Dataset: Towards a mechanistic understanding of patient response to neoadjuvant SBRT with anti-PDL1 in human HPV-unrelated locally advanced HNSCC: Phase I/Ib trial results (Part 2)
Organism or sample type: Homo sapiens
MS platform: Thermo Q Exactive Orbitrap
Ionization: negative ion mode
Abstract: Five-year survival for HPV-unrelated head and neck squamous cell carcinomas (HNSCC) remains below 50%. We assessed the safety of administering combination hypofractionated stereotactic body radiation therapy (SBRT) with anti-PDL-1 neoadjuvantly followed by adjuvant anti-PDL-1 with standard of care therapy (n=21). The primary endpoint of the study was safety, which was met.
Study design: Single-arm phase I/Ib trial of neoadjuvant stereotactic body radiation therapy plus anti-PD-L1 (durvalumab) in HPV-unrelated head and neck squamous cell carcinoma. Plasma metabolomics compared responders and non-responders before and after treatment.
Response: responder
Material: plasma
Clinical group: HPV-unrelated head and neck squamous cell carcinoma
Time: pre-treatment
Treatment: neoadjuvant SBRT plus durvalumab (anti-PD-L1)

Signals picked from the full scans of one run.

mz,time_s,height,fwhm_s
599.320,120,5.2e4,2
201.149,120,4.2e4,3
177.091,120,2.8e4,3
237.149,120,9.1e3,3
311.186,120,7.6e3,2
283.191,121,5.1e4,7
411.170,121,2.5e4,13
556.318,121,2.3e4,2
377.301,121,1.3e4,13
852.575,121,1.0e4,10
383.175,121,8.2e3,6
421.148,121,6.3e3,5
812.581,121,6.1e3,8
794.534,121,5.0e3,3
175.098,121,4.9e3,3
833.610,121,4.8e3,4
329.288,121,4.6e3,4
580.362,121,1.5e5,3
391.286,121,4.8e4,2
437.291,121,3.9e4,2
854.592,121,3.5e4,14
279.160,121,2.2e4,2
268.192,121,1.9e4,4
366.221,121,1.7e4,10
443.242,121,1.7e4,7
341.174,121,1.5e4,13
830.589,121,1.5e4,15
277.144,121,1.4e4,2
391.317,121,1.3e4,11
343.213,121,1.3e4,2
306.201,121,9.7e3,8
443.196,121,9.6e3,9
470.261,121,7.4e3,5
366.267,121,6.7e3,3
449.294,121,6.6e3,5
343.171,121,5.7e3,4
806.582,121,5.2e3,4
229.180,122,1.9e4,2
239.059,123,1.7e5,1
167.107,123,2.0e4,4
